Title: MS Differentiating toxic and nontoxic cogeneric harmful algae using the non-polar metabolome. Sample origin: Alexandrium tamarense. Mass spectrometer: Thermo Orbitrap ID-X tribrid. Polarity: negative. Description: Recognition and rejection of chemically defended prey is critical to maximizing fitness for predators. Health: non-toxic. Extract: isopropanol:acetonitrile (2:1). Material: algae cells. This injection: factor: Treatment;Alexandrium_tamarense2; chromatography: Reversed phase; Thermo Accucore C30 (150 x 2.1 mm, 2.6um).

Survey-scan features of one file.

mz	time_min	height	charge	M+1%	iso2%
386.270	2.14	2.2e5	-	-	-
741.480	2.14	2.0e5	-	-	-
421.275	2.14	1.8e5	-	-	-
877.463	2.14	1.5e5	-	-	-
471.370	2.15	8.8e5	-	-	-
595.421	2.15	8.5e5	1	41	-
579.426	2.15	8.4e5	1	46	-
833.437	2.15	8.0e5	1	55	-
421.332	2.15	7.4e5	1	33	-
413.364	2.15	7.0e5	1	37	-
565.410	2.15	6.3e5	-	-	-
625.432	2.15	6.1e5	1	34	-
787.477	2.15	5.9e5	1	32	-
669.184	2.15	5.8e5	1	40	-
551.397	2.15	5.8e5	-	-	-
854.543	2.15	5.3e5	1	65	-
521.386	2.15	5.1e5	1	28	-
598.440	2.15	5.1e5	-	-	-
641.463	2.15	5.1e5	-	-	-
621.437	2.15	4.9e5	1	41	-
695.474	2.15	4.7e5	1	45	-
684.433	2.15	4.6e5	-	-	-
703.389	2.15	4.5e5	-	-	-
868.459	2.15	4.4e5	-	-	-
510.389	2.15	4.4e5	-	-	-
651.448	2.15	4.4e5	-	-	-
669.458	2.15	4.3e5	1	49	-
697.490	2.15	4.3e5	1	57	-
753.410	2.15	4.0e5	-	-	-
845.472	2.15	3.8e5	1	65	-
655.442	2.15	3.8e5	-	-	-
584.424	2.15	3.7e5	-	-	-
325.184	2.15	3.6e5	-	-	-
667.443	2.15	3.3e5	-	-	-
711.469	2.15	3.2e5	-	-	-
685.453	2.15	3.1e5	-	-	-
727.500	2.15	3.1e5	-	-	-
607.421	2.15	3.0e5	-	-	-
833.462	2.15	2.9e5	-	-	-
697.453	2.15	2.7e5	-	-	-
676.415	2.15	2.6e5	-	-	-
751.500	2.15	2.4e5	-	-	-
699.469	2.15	2.4e5	-	-	-
863.447	2.15	2.3e5	-	-	-
491.375	2.15	2.2e5	-	-	-
781.547	2.15	2.1e5	-	-	-
591.426	2.15	2.1e5	-	-	-
679.442	2.15	2.1e5	-	-	-
580.325	2.15	2.0e5	-	-	-
663.448	2.15	2.0e5	-	-	-
438.331	2.15	2.0e5	-	-	-
723.417	2.15	2.0e5	-	-	-
529.412	2.15	1.9e5	-	-	-
737.484	2.15	1.9e5	-	-	-
677.463	2.15	1.8e5	-	-	-
727.464	2.15	1.6e5	-	-	-
793.547	2.15	1.6e5	-	-	-
479.375	2.16	9.0e5	1	27	-
511.365	2.16	7.5e5	-	-	-
353.306	2.16	6.5e5	-	-	-
639.447	2.16	6.4e5	1	49	-
639.388	2.16	6.0e5	-	-	-
852.478	2.16	5.9e5	-	-	-
627.447	2.16	4.1e5	-	-	-
452.347	2.16	3.7e5	-	-	-
585.437	2.16	3.3e5	-	-	-
654.467	2.16	3.2e5	-	-	-
465.305	2.16	3.2e5	-	-	-
635.453	2.16	3.0e5	1	62	-
570.445	2.16	3.0e5	-	-	-
1305.711	2.16	3.0e5	1	100	-
385.332	2.16	2.6e5	-	-	-
765.516	2.16	2.5e5	3	94	-
610.440	2.16	2.5e5	-	-	-
707.474	2.16	2.4e5	-	-	-
466.131	2.16	2.3e5	-	-	-
755.495	2.16	2.2e5	-	-	-
600.420	2.16	1.3e5	-	-	-
173.436	2.17	3.5e5	-	-	-
788.496	2.17	3.3e5	-	-	-
641.427	2.17	3.1e5	-	-	-
972.511	2.17	2.9e5	-	-	-
765.410	2.17	2.6e5	-	-	-
710.493	2.17	2.2e5	-	-	-
966.541	2.17	2.1e5	-	-	-
797.542	2.17	2.1e5	-	-	-
637.372	2.17	1.9e5	-	-	-
879.478	2.18	5.7e5	1	68	-
355.321	2.18	5.5e5	-	-	-
475.268	2.18	5.1e5	-	-	-
705.404	2.18	4.2e5	-	-	-
535.402	2.18	4.1e5	-	-	-
395.263	2.18	4.0e5	-	-	-
956.516	2.18	3.9e5	-	-	-
527.300	2.18	3.5e5	-	-	-
529.318	2.18	3.3e5	-	-	-
497.292	2.18	3.0e5	-	-	-
649.468	2.18	2.8e5	-	-	-
548.382	2.18	2.4e5	-	-	-
723.399	2.18	2.2e5	-	-	-
472.373	2.18	2.1e5	-	-	-
652.451	2.18	2.1e5	-	-	-
682.462	2.18	1.7e5	-	-	-
989.512	2.19	9.2e5	1	49	-
439.274	2.19	6.9e5	-	-	-
753.404	2.19	4.8e5	1	48	-
583.315	2.19	4.0e5	-	-	-
501.267	2.19	3.4e5	-	-	-
449.268	2.19	3.0e5	-	-	-
571.421	2.19	2.8e5	-	-	-
759.445	2.19	2.6e5	1	59	-
628.451	2.19	2.0e5	-	-	-
954.501	2.19	2.0e5	-	-	-
961.517	2.19	1.9e5	-	-	-
992.531	2.19	7.7e5	-	-	-
379.252	2.19	6.0e5	-	-	-
382.304	2.19	4.2e5	-	-	-
489.302	2.19	2.7e5	-	-	-
667.168	2.20	5.3e5	1	53	-
560.380	2.20	4.0e5	-	-	-
1726.067	2.20	3.0e5	1	104	-
543.428	2.20	2.8e5	-	-	-
909.409	2.20	2.6e5	-	-	-
516.319	2.20	2.4e5	-	-	-
344.080	2.20	2.1e5	-	-	-
401.143	2.21	8.9e5	-	-	-
767.426	2.21	6.2e5	1	56	-
499.401	2.21	5.6e5	-	-	-
369.207	2.21	5.6e5	-	-	-
413.339	2.21	3.4e5	-	-	-
703.338	2.21	3.1e5	-	-	-
881.449	2.21	3.0e5	-	-	-
172.832	2.22	5.9e5	-	-	-
847.452	2.22	3.7e5	1	54	-
489.278	2.22	3.3e5	-	-	-
993.534	2.22	3.2e5	-	-	-
1432.811	2.22	2.9e5	-	-	-
174.827	2.22	2.2e5	-	-	-
427.380	2.22	2.1e5	-	-	-
393.301	2.22	1.5e5	-	-	-
404.302	2.23	7.9e5	-	-	-
453.195	2.23	6.9e5	-	-	-
174.829	2.23	6.7e5	-	-	-
853.478	2.23	5.3e5	-	-	-
926.600	2.23	4.8e5	-	-	-
594.349	2.23	4.7e5	-	-	-
483.300	2.23	4.7e5	-	-	-
424.352	2.23	4.6e5	-	-	-
553.335	2.23	4.5e5	-	-	-
527.327	2.23	3.0e5	-	-	-
795.457	2.23	3.0e5	-	-	-
891.514	2.23	2.9e5	-	-	-
855.478	2.23	2.9e5	-	-	-
339.232	2.23	2.9e5	-	-	-
383.259	2.23	2.7e5	-	-	-
200.859	2.23	2.5e5	-	-	-
469.381	2.23	2.2e5	-	-	-
957.520	2.23	2.2e5	-	-	-
176.826	2.23	1.6e5	-	-	-
757.435	2.24	8.4e5	1	52	-
748.431	2.24	8.4e5	1	34	-
816.512	2.24	7.7e5	1	57	-
394.273	2.24	6.3e5	-	-	-
401.268	2.24	5.7e5	-	-	-
708.887	2.24	4.4e5	2	83	-
378.143	2.24	4.3e5	-	-	-
1756.116	2.24	4.0e5	1	103	60
603.429	2.24	3.2e5	-	-	-
839.441	2.24	2.7e5	-	-	-
761.461	2.24	2.6e5	-	-	-
818.542	2.24	2.3e5	-	-	-
789.381	2.24	2.2e5	-	-	-
396.270	2.24	2.0e5	-	-	-
358.296	2.24	2.0e5	-	-	-
765.381	2.24	1.8e5	-	-	-
543.289	2.24	1.8e5	-	-	-
511.305	2.25	7.3e5	-	-	-
277.218	2.25	7.1e5	-	-	-
912.935	2.25	6.7e5	-	-	-
658.372	2.25	6.0e5	1	42	-
657.404	2.25	5.3e5	-	-	-
797.473	2.25	4.7e5	1	44	-
825.443	2.25	3.7e5	1	76	-
1710.108	2.25	3.4e5	1	56	-
883.578	2.25	3.0e5	-	-	-
882.574	2.25	2.9e5	-	-	-
905.530	2.25	2.4e5	-	-	-
741.381	2.25	2.3e5	-	-	-
605.442	2.25	2.2e5	-	-	-
567.299	2.25	2.1e5	-	-	-
1465.970	2.25	1.9e5	-	-	-
795.526	2.25	1.7e5	-	-	-
641.406	2.26	4.5e5	-	-	-
685.398	2.26	4.0e5	-	-	-
974.585	2.26	3.0e5	-	-	-
503.352	2.26	3.0e5	-	-	-
915.515	2.26	2.3e5	-	-	-
566.414	2.26	1.8e5	-	-	-
720.490	2.27	9.1e5	1	38	-
511.329	2.27	2.0e5	-	-	-
784.522	2.28	8.3e5	1	53	-
498.306	2.28	5.3e5	-	-	-
629.322	2.28	4.4e5	-	-	-
723.208	2.28	4.4e5	-	-	-
626.472	2.28	4.2e5	-	-	-
447.308	2.28	3.6e5	-	-	-
384.312	2.29	8.5e5	1	21	-
425.364	2.29	7.9e5	1	36	-
549.417	2.29	4.2e5	-	-	-
1335.827	2.29	3.7e5	-	-	-
285.244	2.29	3.1e5	-	-	-
299.099	2.29	2.7e5	-	-	-
325.275	2.29	2.6e5	-	-	-
505.391	2.29	2.5e5	-	-	-
343.285	2.30	8.2e5	-	-	-
471.333	2.30	4.2e5	-	-	-
725.521	2.30	4.1e5	1	60	-
549.323	2.30	3.9e5	-	-	-
672.388	2.30	3.1e5	-	-	-
751.443	2.30	2.8e5	-	-	-
669.531	2.30	2.8e5	-	-	-
671.474	2.30	2.5e5	-	-	-
795.563	2.30	2.4e5	-	-	-
685.490	2.30	2.4e5	-	-	-
765.516	2.30	2.2e5	-	-	-
528.400	2.30	2.2e5	-	-	-
571.457	2.30	2.1e5	-	-	-
807.563	2.30	2.1e5	-	-	-
379.322	2.30	1.9e5	-	-	-
719.510	2.30	1.9e5	-	-	-
482.358	2.30	1.7e5	-	-	-
611.452	2.30	8.8e5	-	-	-
623.452	2.30	8.7e5	-	-	-
555.426	2.30	8.3e5	1	36	-
409.263	2.30	7.2e5	-	-	-
729.491	2.30	6.8e5	-	-	-
524.360	2.30	6.7e5	-	-	-
653.463	2.30	6.2e5	-	-	-
791.397	2.30	6.2e5	1	62	30
552.436	2.30	5.7e5	-	-	-
568.429	2.30	5.5e5	-	-	-
711.505	2.30	5.5e5	1	44	-
563.431	2.30	5.0e5	-	-	-
765.552	2.30	3.9e5	-	-	-
637.306	2.30	3.7e5	-	-	-
739.500	2.30	3.4e5	-	-	-
596.380	2.30	3.3e5	-	-	-
767.532	2.30	3.1e5	-	-	-
668.412	2.30	2.8e5	-	-	-
783.563	2.30	2.5e5	-	-	-
699.505	2.30	2.4e5	-	-	-
373.296	2.30	2.4e5	-	-	-
619.458	2.30	2.2e5	-	-	-
783.526	2.30	2.1e5	-	-	-
642.467	2.30	2.1e5	-	-	-
919.510	2.30	2.0e5	-	-	-
797.579	2.30	2.0e5	-	-	-
680.482	2.30	1.9e5	-	-	-
636.456	2.30	1.9e5	-	-	-
741.516	2.30	1.9e5	-	-	-
552.400	2.30	1.9e5	-	-	-
628.451	2.30	1.8e5	-	-	-
517.368	2.30	1.7e5	-	-	-
763.537	2.30	1.5e5	-	-	-
670.461	2.30	1.4e5	-	-	-
643.421	2.31	9.0e5	1	43	-
637.468	2.31	7.9e5	1	41	-
1017.543	2.31	7.6e5	1	59	-
651.484	2.31	7.4e5	-	-	-
447.297	2.31	6.4e5	-	-	-
599.452	2.31	5.6e5	-	-	-
669.495	2.31	4.8e5	-	-	-
641.499	2.31	4.4e5	1	36	-
789.492	2.31	4.3e5	-	-	-
683.474	2.31	4.3e5	-	-	-
751.537	2.31	4.1e5	1	42	-
589.353	2.31	4.0e5	-	-	-
723.505	2.31	4.0e5	-	-	-
696.514	2.31	3.9e5	-	-	-
737.521	2.31	3.8e5	1	54	-
593.346	2.31	3.8e5	-	-	-
509.362	2.31	3.5e5	-	-	-
739.537	2.31	3.5e5	-	-	-
613.468	2.31	3.3e5	-	-	-
649.468	2.31	3.3e5	-	-	-
594.445	2.31	2.9e5	-	-	-
630.383	2.31	2.8e5	-	-	-
449.312	2.31	2.6e5	-	-	-
769.547	2.31	2.6e5	-	-	-
753.516	2.31	2.5e5	-	-	-
755.568	2.31	2.5e5	-	-	-
781.547	2.31	2.5e5	-	-	-
735.505	2.31	2.4e5	-	-	-
531.383	2.31	2.1e5	-	-	-
754.555	2.31	2.0e5	-	-	-
825.573	2.31	2.0e5	-	-	-
751.500	2.31	1.9e5	-	-	-
694.498	2.31	1.7e5	-	-	-
482.430	2.31	1.6e5	-	-	-
861.468	2.32	8.9e5	-	-	-
655.338	2.32	6.0e5	1	32	49
667.479	2.32	6.0e5	1	39	-
453.290	2.32	5.8e5	-	-	-
872.490	2.32	5.2e5	-	-	-
465.336	2.32	4.6e5	-	-	-
656.333	2.32	4.4e5	1	68	-
421.309	2.32	4.2e5	-	-	-
709.490	2.32	4.1e5	-	-	-
377.282	2.32	3.9e5	-	-	-
502.376	2.32	3.5e5	-	-	-
755.531	2.32	3.0e5	-	-	-
793.547	2.32	2.9e5	-	-	-
591.357	2.32	2.9e5	-	-	-
1025.489	2.32	2.8e5	-	-	-
519.370	2.32	2.6e5	-	-	-
989.548	2.32	1.8e5	-	-	-
897.533	2.32	1.8e5	-	-	-
550.421	2.32	1.6e5	-	-	-
887.483	2.33	7.8e5	1	57	-
877.499	2.33	7.6e5	1	53	-
767.462	2.33	5.4e5	-	-	-
962.931	2.33	3.8e5	-	-	-
428.159	2.33	3.7e5	-	-	-
619.361	2.33	3.3e5	-	-	-
693.380	2.33	2.1e5	-	-	-
817.412	2.34	5.8e5	1	55	-
907.510	2.34	5.2e5	1	60	-
793.412	2.34	4.7e5	1	46	-
231.932	2.34	4.3e5	-	-	-
777.446	2.34	3.6e5	-	-	-
657.404	2.34	3.6e5	-	-	-
669.377	2.34	3.3e5	-	-	-
779.462	2.34	2.9e5	-	-	-
931.471	2.34	2.7e5	-	-	-
497.316	2.34	2.6e5	-	-	-
168.836	2.35	7.9e5	-	-	-
871.486	2.35	7.5e5	-	-	-
172.830	2.35	5.6e5	-	-	-
667.421	2.35	3.4e5	-	-	-
383.353	2.35	3.2e5	-	-	-
890.564	2.35	2.7e5	-	-	-
691.409	2.36	2.6e5	-	-	-
497.349	2.37	4.8e5	-	-	-
377.268	2.37	4.3e5	-	-	-
429.267	2.37	3.6e5	-	-	-
837.548	2.37	3.6e5	-	-	-
793.442	2.37	2.6e5	-	-	-
349.241	2.38	7.8e5	-	-	-
765.446	2.39	6.3e5	-	-	-
421.275	2.39	5.7e5	-	-	-
505.337	2.39	4.1e5	-	-	-
861.420	2.39	2.3e5	-	-	-
843.428	2.40	9.3e5	1	49	41
463.380	2.40	9.1e5	1	41	-
469.354	2.40	9.1e5	-	-	-
521.422	2.40	8.8e5	1	47	-
621.473	2.40	7.0e5	1	37	-
327.290	2.40	6.1e5	-	-	-
509.362	2.40	5.9e5	-	-	-
759.451	2.40	5.7e5	-	-	-
709.526	2.40	5.7e5	1	50	-
443.302	2.40	5.6e5	-	-	-
909.481	2.40	5.4e5	1	49	-
921.525	2.40	5.3e5	1	69	-
687.393	2.40	5.1e5	-	-	-
787.427	2.40	4.9e5	-	-	-
675.425	2.40	4.8e5	2	78	-
869.473	2.40	4.7e5	-	-	-
398.328	2.40	4.6e5	-	-	-
707.510	2.40	4.3e5	-	-	-
853.543	2.40	4.3e5	-	-	-
454.362	2.40	4.2e5	-	-	-
495.443	2.40	4.0e5	-	-	-
481.300	2.40	4.0e5	-	-	-
663.484	2.40	3.9e5	-	-	-
553.389	2.40	3.9e5	-	-	-
624.456	2.40	3.6e5	-	-	-
487.299	2.40	3.5e5	-	-	-
721.526	2.40	3.4e5	-	-	-
761.461	2.40	3.3e5	-	-	-
826.445	2.40	3.0e5	-	-	-
769.547	2.40	2.9e5	-	-	-
255.233	2.40	2.7e5	-	-	-
580.430	2.40	2.7e5	-	-	-
521.386	2.40	2.5e5	-	-	-
749.521	2.40	2.2e5	-	-	-
894.541	2.41	9.2e5	1	56	-
883.510	2.41	9.2e5	1	50	-
695.510	2.41	8.9e5	-	-	-
297.244	2.41	8.7e5	-	-	-
665.500	2.41	8.4e5	1	39	-
681.494	2.41	8.0e5	1	36	-
566.328	2.41	7.7e5	-	-	-
607.457	2.41	7.6e5	1	48	-
969.504	2.41	7.6e5	1	49	-
593.442	2.41	7.3e5	-	-	-
524.441	2.41	7.3e5	-	-	-
723.542	2.41	5.7e5	-	-	-
430.195	2.41	5.4e5	-	-	-
441.395	2.41	5.3e5	-	-	-
